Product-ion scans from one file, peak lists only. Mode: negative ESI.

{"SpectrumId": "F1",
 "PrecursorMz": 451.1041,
 "mzs": [132.8687,189.0161,206.9750],
 "intensities": [245,209,999]}

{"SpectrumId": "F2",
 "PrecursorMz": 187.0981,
 "mzs": [134.8684],
 "intensities": [999]}

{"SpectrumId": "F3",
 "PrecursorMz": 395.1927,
 "mzs": [132.8676,134.8684,190.9269,206.9736],
 "intensities": [179,237,214,999]}

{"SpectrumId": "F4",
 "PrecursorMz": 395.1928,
 "mzs": [132.8674,180.9735,190.9281,289.0738,341.0683],
 "intensities": [581,665,739,635,999]}

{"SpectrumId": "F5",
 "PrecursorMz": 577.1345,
 "mzs": [132.8637,190.9271,206.9729,289.0735,341.0688],
 "intensities": [180,194,999,188,246]}

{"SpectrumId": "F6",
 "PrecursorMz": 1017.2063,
 "mzs": [134.8671,190.9280,206.9744],
 "intensities": [209,209,999]}

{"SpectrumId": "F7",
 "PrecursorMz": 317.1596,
 "mzs": [134.8671,180.9731,190.9280,206.9744],
 "intensities": [209,158,209,999]}

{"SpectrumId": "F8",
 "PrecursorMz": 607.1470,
 "mzs": [178.9799,206.9749,289.0683],
 "intensities": [226,999,194]}

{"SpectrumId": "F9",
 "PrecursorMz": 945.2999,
 "mzs": [145.9316,146.9375,154.9484,162.9841,170.9423,190.9299,232.9877,242.9464,258.9134,306.9191,326.9035,394.8895,400.9088,672.8613],
 "intensities": [487,460,201,592,419,761,700,141,588,158,433,602,999,557]}

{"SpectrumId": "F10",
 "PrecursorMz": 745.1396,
 "mzs": [162.9824,178.9799,190.9265,206.9749,289.0683],
 "intensities": [256,226,189,999,194]}

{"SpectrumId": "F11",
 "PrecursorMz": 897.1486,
 "mzs": [162.9864,169.0129,190.9234,206.9720],
 "intensities": [215,249,216,999]}

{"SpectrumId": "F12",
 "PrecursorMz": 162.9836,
 "mzs": [132.8674,134.8659],
 "intensities": [902,999]}

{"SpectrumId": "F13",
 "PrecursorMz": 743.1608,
 "mzs": [134.8679,190.9301],
 "intensities": [487,999]}

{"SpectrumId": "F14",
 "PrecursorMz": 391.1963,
 "mzs": [132.8652,134.8661,169.0151,180.9700,190.9288],
 "intensities": [854,848,788,718,999]}

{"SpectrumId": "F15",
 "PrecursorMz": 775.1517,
 "mzs": [134.8658,146.9386,162.9853,206.9736],
 "intensities": [222,320,178,999]}

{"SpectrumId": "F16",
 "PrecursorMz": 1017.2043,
 "mzs": [134.8668,169.0143,190.9298,206.9733],
 "intensities": [396,259,227,999]}

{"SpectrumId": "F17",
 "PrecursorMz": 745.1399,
 "mzs": [132.8691,134.8668,169.0143,178.9792,190.9298,206.9733],
 "intensities": [273,396,259,267,227,999]}

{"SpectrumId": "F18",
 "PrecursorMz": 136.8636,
 "mzs": [132.8688,134.8698],
 "intensities": [999,676]}

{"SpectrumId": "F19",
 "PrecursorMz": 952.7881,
 "mzs": [162.9841,190.9299,198.9374,206.9727,232.9877,235.9265,250.9649,258.9134,332.9206,394.8895,400.9088,402.8999,604.8698,672.8613],
 "intensities": [167,215,685,999,198,291,215,166,229,170,282,173,286,158]}

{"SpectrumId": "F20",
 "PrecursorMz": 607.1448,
 "mzs": [132.8676],
 "intensities": [999]}

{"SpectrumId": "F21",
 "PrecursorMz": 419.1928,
 "mzs": [132.8662,134.8648,162.9791,169.0163,190.9261],
 "intensities": [472,999,862,571,950]}

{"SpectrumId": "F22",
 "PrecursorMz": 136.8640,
 "mzs": [134.8651],
 "intensities": [999]}

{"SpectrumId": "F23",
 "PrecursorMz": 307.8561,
 "mzs": [134.8646,190.9224],
 "intensities": [999,638]}

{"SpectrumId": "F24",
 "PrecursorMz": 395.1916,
 "mzs": [134.8646,190.9224],
 "intensities": [999,638]}

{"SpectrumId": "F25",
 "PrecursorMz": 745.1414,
 "mzs": [169.0114,190.9269],
 "intensities": [999,926]}

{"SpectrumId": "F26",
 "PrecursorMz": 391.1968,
 "mzs": [146.9338,190.9299,206.9732],
 "intensities": [211,193,999]}

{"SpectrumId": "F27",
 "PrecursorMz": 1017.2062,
 "mzs": [146.9384,180.9716,190.9306],
 "intensities": [666,873,999]}

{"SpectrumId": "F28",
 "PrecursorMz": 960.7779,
 "mzs": [145.9316,146.9375,154.9484,162.9841,170.9423,190.9299,232.9877,242.9464,258.9134,306.9191,326.9035,394.8895,400.9088,672.8613],
 "intensities": [487,460,201,592,419,761,700,141,588,158,433,602,999,557]}

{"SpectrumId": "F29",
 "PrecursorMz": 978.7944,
 "mzs": [112.9861,180.9734,198.9374,206.9727,248.9604,249.9651,316.9483,317.9507,334.9110,384.9360,452.9227,520.9088,588.9004,656.8806],
 "intensities": [161,268,59,79,999,51,569,41,47,284,186,135,89,45]}

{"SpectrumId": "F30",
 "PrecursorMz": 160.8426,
 "mzs": [160.8424],
 "intensities": [999]}

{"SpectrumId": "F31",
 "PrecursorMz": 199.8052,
 "mzs": [160.8424,162.8394,164.8343],
 "intensities": [860,999,358]}
